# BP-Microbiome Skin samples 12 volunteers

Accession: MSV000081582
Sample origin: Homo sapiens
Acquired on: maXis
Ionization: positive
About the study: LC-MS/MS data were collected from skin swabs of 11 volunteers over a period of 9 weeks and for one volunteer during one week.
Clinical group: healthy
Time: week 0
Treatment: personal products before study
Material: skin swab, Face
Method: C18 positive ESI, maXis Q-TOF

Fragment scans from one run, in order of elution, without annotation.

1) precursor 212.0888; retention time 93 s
212.088:100.0
195.122:26.9
194.953:20.9
193.961:29.7
188.985:31.9
162.004:19.2
155.175:27.5
155.103:23.1
151.091:28.0
149.940:30.8
144.002:26.9
130.078:25.8
125.986:37.9
94.074:30.8
82.023:24.7

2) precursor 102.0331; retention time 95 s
97.111:17.5
97.027:74.0
88.022:100.0
84.956:27.1
79.018:58.2

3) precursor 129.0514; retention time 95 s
127.009:85.7
118.047:100.0
111.040:72.7
110.016:53.2

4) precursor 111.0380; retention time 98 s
111.040:43.2
107.007:37.7
100.054:10.4
100.030:33.9
99.013:96.2
97.029:70.5
96.008:33.3
91.027:26.8
88.021:100.0
87.003:69.9
77.998:26.2

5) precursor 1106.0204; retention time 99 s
1039.942:18.6
1017.932:6.8
959.186:15.2
949.048:6.8
944.991:18.6
944.051:6.1
943.980:22.1
922.004:13.7
809.314:11.4
806.924:13.3
770.901:14.1
751.905:14.5
738.469:17.9
733.890:23.2
720.867:12.9
663.910:2.3
505.945:18.6
484.889:21.7
409.948:14.1
185.162:9.5
185.020:18.2
184.095:11.8
183.095:100.0

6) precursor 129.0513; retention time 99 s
129.048:100.0
118.035:76.7
111.038:56.7
88.930:43.3

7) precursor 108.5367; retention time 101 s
96.025:100.0
88.020:92.4
87.004:98.5
81.935:77.3
77.996:86.4

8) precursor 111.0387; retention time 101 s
107.867:8.1
100.030:57.6
99.011:32.9
97.973:30.5
97.029:76.7
97.006:28.1
96.007:24.3
92.026:32.4
90.006:30.0
88.024:71.4
87.004:100.0

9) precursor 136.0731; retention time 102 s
136.070:100.0
113.035:55.6

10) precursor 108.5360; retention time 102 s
99.009:67.6
98.017:79.7
96.011:100.0

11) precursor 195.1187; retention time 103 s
195.121:100.0
190.974:52.4
177.136:30.6
176.837:32.0
165.982:34.7
165.018:12.9
159.089:25.2
154.117:27.2
150.011:8.2
136.073:88.4
128.044:37.4
127.058:30.6
125.965:38.8
109.024:17.0
98.956:11.6
89.060:28.6

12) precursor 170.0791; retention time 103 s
170.080:72.7
157.015:84.9
151.076:100.0
150.008:74.2
132.960:69.7
128.956:68.2
84.960:65.1
